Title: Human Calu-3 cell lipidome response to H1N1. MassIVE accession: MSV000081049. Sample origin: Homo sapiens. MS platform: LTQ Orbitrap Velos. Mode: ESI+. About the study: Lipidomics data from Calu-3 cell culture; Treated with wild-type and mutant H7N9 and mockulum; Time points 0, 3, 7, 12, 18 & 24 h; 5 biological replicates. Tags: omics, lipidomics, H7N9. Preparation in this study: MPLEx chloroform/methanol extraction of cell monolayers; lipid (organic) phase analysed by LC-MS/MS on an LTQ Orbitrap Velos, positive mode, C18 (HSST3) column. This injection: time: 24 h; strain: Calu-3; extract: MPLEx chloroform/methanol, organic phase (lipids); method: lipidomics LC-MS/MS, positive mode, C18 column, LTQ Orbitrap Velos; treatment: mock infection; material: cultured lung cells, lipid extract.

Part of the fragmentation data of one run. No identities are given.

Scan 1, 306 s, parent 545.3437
249.126 74
279.728 81
282.022 102
297.168 56
324.246 97
331.148 70
357.238 55
366.081 51
369.340 51
370.907 52
399.188 66
422.961 56
429.201 56
430.302 92
439.336 55
460.001 75
463.205 58
469.377 57
482.123 105
483.294 96
484.890 75
485.687 82
486.963 57
498.297 327
499.157 145
500.920 99
508.365 124
510.464 57
512.776 59
518.816 63
524.334 238
526.379 165
527.091 322
528.048 999
528.799 79
531.119 59

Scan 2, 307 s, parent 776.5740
409.192 28
588.910 26
591.557 999
594.149 25
608.264 61
645.329 36
647.465 27
660.884 23
678.523 23
689.501 33
691.506 48
692.307 57
714.400 28
717.173 22
731.794 74
732.879 100
733.671 124
740.372 45
744.439 25
758.812 162
759.557 59

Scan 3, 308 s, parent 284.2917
125.101 22
125.972 25
136.042 50
140.186 34
151.110 25
177.141 31
186.218 34
190.131 42
193.966 21
196.105 24
197.243 25
200.054 30
209.113 110
210.176 29
220.955 33
234.207 21
239.174 206
241.855 54
243.073 35
248.165 96
249.263 33
252.206 77
266.168 794
267.059 999

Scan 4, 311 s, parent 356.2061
127.085 44
163.013 32
250.152 999
267.964 78
274.128 46
286.007 22
286.128 691
316.854 222
320.229 26
326.848 72
356.205 891

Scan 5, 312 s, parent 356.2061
250.089 511
251.124 22
267.038 20
274.150 46
286.100 999
287.064 23
293.044 27
295.942 29
297.117 21
311.192 25
312.113 30
314.924 39
320.300 44
321.234 30
338.272 101
339.187 278

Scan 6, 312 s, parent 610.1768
147.064 24
149.043 179
167.053 25
221.081 284
239.092 101
266.995 38
281.048 157
285.006 258
299.058 170
344.973 44
355.065 999
400.980 115
415.031 105
418.990 42

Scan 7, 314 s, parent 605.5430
93.069 90
95.084 999
97.076 43
97.100 369
99.050 39
100.108 36
107.085 139
109.100 607
111.116 193
121.100 372
123.115 266
135.115 344
137.131 61
149.130 113
151.147 71
153.125 67
160.040 41
165.161 47
165.811 41
247.238 54
265.250 105
277.016 45
502.108 35
508.579 42
542.356 52
553.180 39
605.535 86

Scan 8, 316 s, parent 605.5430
250.111 105
265.332 565
321.379 156
323.202 84
371.187 112
382.115 73
434.144 90
439.539 90
445.251 109
460.215 106
461.981 81
471.373 77
483.802 76
502.883 103
517.290 83
520.264 115
522.892 82
523.806 255
531.718 136
543.911 311
545.052 88
546.258 295
547.381 999
551.458 83
552.373 132
561.985 137
564.506 81
567.132 84
570.250 221
571.498 73
578.209 129
585.628 89
587.234 663
588.238 900
596.036 132
600.241 72

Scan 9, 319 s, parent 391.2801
113.080 260
148.983 762
166.969 192
261.065 251
279.129 999
373.266 27
374.184 21

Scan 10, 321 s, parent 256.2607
131.005 58
159.042 999
161.158 47
169.153 39
174.128 69
191.024 21
196.158 147
197.143 51
210.100 101
211.835 50
214.950 48
215.959 85
220.203 158
221.084 65
224.161 96
226.106 24
227.283 32
228.206 30
228.991 22
237.251 35
238.202 788
239.120 594

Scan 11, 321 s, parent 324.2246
99.079 71
111.054 22
113.070 304
130.096 65
142.096 999
168.075 48
170.090 32
186.085 741
193.131 112
195.147 96
210.157 637
212.173 739
236.137 26
254.147 879
256.162 94
264.984 35
278.810 21
280.235 39
306.250 84
324.226 408

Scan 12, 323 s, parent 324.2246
142.099 39
186.210 75
210.139 122
212.140 620
254.131 999
256.121 182
280.302 65
306.259 76
307.220 34

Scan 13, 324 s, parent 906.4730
219.204 24
313.164 57
321.121 44
341.076 22
355.100 40
361.214 25
391.345 21
403.293 20
423.140 21
429.147 131
479.352 29
515.465 31
517.651 25
533.346 39
569.504 21
619.363 25
635.387 50
653.473 39
671.447 142
677.194 52
691.562 30
707.292 82
721.732 100
725.374 273
743.472 999
744.259 59
810.318 22
819.368 105
821.452 22
834.810 48
844.610 28
848.542 24
879.457 21
885.647 31
888.526 78
889.388 50

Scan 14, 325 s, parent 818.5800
341.309 25
505.937 20
550.283 28
633.586 999
634.417 59
641.879 21
657.294 23
716.216 22
731.607 202
770.170 25
774.747 65
783.549 50
800.601 174
801.606 55

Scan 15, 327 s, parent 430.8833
208.951 117
210.923 45
318.890 601
320.876 999
373.190 153
413.140 61

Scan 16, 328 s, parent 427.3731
97.950 20
101.059 615
111.043 999
123.043 22
129.053 625
147.063 51
164.918 45
269.208 64
293.001 41
306.933 48
338.962 26
351.284 23

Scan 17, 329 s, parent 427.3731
111.082 31
128.973 132
269.140 999
287.180 281
371.054 34
409.137 35
410.232 46

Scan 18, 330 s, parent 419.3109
71.052 79
85.067 92
127.048 520
149.007 112
272.287 28
275.116 999
289.060 33
293.111 571
303.182 23
359.110 51
360.244 30
361.071 47
375.743 43
378.814 24
384.346 22
392.683 21
401.100 120
402.113 70
411.235 43

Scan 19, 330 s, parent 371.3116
99.952 27
101.059 427
111.043 999
116.967 72
120.980 33
128.952 37
129.053 855
133.084 57
138.991 84
147.064 161
183.136 48
195.034 357
211.252 24
268.260 385
285.007 99
309.006 33
329.083 51
361.960 51
371.317 72

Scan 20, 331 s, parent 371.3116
111.038 36
128.986 213
146.978 195
241.085 273
259.106 999
268.259 68
313.228 32
329.048 32
353.176 89
354.162 39
355.050 133

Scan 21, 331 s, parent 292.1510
95.937 27
98.095 26
124.074 999
133.063 38
142.085 80
194.117 27
210.247 27
220.027 25
224.135 50
227.922 83
233.893 48
237.919 36
251.921 75
261.065 65
262.070 583
274.213 85
275.114 234
278.065 66
283.719 23

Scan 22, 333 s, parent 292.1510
119.112 44
121.019 69
123.090 87
124.063 453
131.032 76
133.095 46
137.077 97
142.086 80
148.047 152
151.176 58
154.009 39
163.135 58
173.042 83
197.157 44
215.153 67
218.075 131
219.229 121
222.126 134
222.876 155
228.195 87
229.091 165
231.955 49
232.961 55
236.059 100
247.067 304
249.952 61
250.938 85
257.075 81
260.054 207
261.175 54
262.121 156
264.228 136
274.152 999
275.124 782
275.849 97
283.104 38

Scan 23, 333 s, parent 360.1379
107.040 44
116.106 448
119.084 54
123.115 95
136.072 274
137.839 40
142.096 119
166.799 52
168.075 128
184.888 61
186.084 100
229.920 110
247.054 999
252.131 127
254.146 406
269.962 185
271.961 84
290.102 60
302.838 72
319.855 165
320.850 752
330.845 220
336.987 82

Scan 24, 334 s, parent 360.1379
123.093 22
135.976 41
187.117 33
209.038 32
225.198 28
231.157 23
247.043 999
254.137 104
255.160 25
276.184 22
289.026 25
290.136 196
298.200 21
299.035 22
300.026 51
300.922 31
302.247 36
315.203 81
318.170 28
318.970 28
324.943 131
330.856 33
333.037 60
342.158 305
343.180 217

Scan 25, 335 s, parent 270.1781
156.075 82
168.075 26
171.074 83
188.101 52
200.100 999
229.921 177
238.152 24
239.916 49
253.094 32
270.178 166

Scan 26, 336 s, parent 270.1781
188.034 415
200.025 999
210.066 22
234.107 21
238.153 37
252.125 102
253.177 85

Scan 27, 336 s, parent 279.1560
95.085 498
105.032 379
109.100 442
120.964 457
121.100 165
123.115 215
132.010 152
133.027 227
135.079 336
149.021 999
159.040 189
179.117 196
201.045 384
233.092 198
243.208 206
261.088 529
261.143 237
261.179 307
261.216 335

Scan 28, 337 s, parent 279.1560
147.008 23
149.005 246
151.068 30
166.076 26
166.970 164
177.180 21
179.130 29
191.135 56
197.171 21
201.146 29
203.142 27
204.980 999
219.131 39
221.153 35
223.168 36
233.034 40
235.206 22
235.952 34
237.047 21
237.911 55
243.152 51
250.169 20
251.183 53
261.176 418

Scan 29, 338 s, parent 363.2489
125.096 77
127.019 62
142.121 96
143.124 83
149.021 999
193.163 76
276.737 75
307.096 634
308.102 97
322.848 158
332.849 74
345.227 81
363.244 605

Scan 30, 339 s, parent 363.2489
99.130 179
149.035 173
247.062 999
265.180 186
303.238 56
305.219 22
318.193 33
345.172 220
346.145 96

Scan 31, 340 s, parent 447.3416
99.137 164
141.151 804
149.081 49
166.980 59
216.233 50
243.218 47
265.043 45
284.266 76
289.174 999
299.266 49
301.202 64
307.255 714
313.129 80
331.269 56
333.144 106
335.982 99
343.042 103
353.377 46
361.159 40
362.081 64
371.369 48
384.059 80
387.013 150
388.272 70
389.213 696
391.459 87
403.051 131
404.060 46
404.709 63
411.064 76
412.203 42
415.349 66
420.261 105
429.293 602
430.166 139
431.129 585

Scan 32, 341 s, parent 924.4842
357.166 102
399.096 84
408.216 61
441.396 108
465.131 115
481.516 136
522.394 81
579.213 95
584.210 324
597.558 99
599.369 59
607.672 176
638.240 173
660.224 91
668.352 102
687.696 141
739.692 65
742.187 124
784.106 158
806.963 142
815.111 113
823.627 92
825.514 75
836.539 61
837.568 999
838.835 405
839.579 420
865.169 133
870.384 233
879.900 139
880.834 181
886.623 113
889.648 245
893.125 111
901.605 71
906.561 965

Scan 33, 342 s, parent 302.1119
100.102 63
116.096 51
135.164 180
136.035 72
144.148 185
167.095 115
196.218 86
214.153 111
216.108 183
227.104 64
230.040 141
243.145 66
254.060 111
256.212 138
256.907 119
258.099 245
260.848 108
266.860 175
275.247 92
284.149 202
285.123 999
288.830 34

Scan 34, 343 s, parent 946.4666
287.106 51
345.148 32
371.163 21
643.336 141
663.340 31
703.372 115
705.390 53
721.383 999
723.397 92
739.392 136
765.370 105
767.388 29
783.383 101
866.456 75
884.464 184
928.453 134
946.463 133

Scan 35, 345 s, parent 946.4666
643.454 45
705.464 25
721.421 424
739.424 80
765.537 78
767.482 21
783.422 654
784.429 39
850.603 41
859.578 20
866.592 95
868.548 115
884.603 54
928.519 999
929.613 75
946.453 25

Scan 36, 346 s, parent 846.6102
562.406 96
564.256 122
566.222 22
580.216 29
582.264 39
605.822 89
639.761 22
659.903 63
661.719 999
662.852 54
679.525 37
680.567 32
746.291 20
759.504 131
783.531 41
786.380 27
788.884 30
814.950 42
819.357 31
820.574 34
828.408 137
829.192 61

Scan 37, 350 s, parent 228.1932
97.060 22
115.090 32
151.192 25
175.150 267
193.146 746
210.133 189
211.136 999

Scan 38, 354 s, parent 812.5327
207.914 890
394.365 27
426.244 24
454.278 46
530.362 35
605.562 758
627.592 777
645.562 42
675.448 23
696.699 24
714.554 380
725.594 999
727.345 25
768.233 41
795.617 63

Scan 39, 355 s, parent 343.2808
105.032 100
138.991 161
143.009 71
170.087 64
184.886 76
231.239 61
240.229 999
267.150 71
273.070 108
279.308 59
301.181 219
320.850 247

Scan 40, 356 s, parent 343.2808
118.974 343
130.993 62
141.078 65
143.057 45
180.229 38
185.187 39
202.901 184
231.204 834
235.098 95
240.282 999
243.124 908
253.193 54
255.233 76
258.079 86
258.831 46
267.317 77
269.269 105
273.052 45
275.196 45
280.997 52
283.228 120
285.095 147
297.296 76
299.283 151
300.217 98
301.296 158
302.877 55
307.132 130
308.165 125
309.186 50
311.224 89
316.206 39
319.770 39
325.235 662
326.311 126
328.134 47
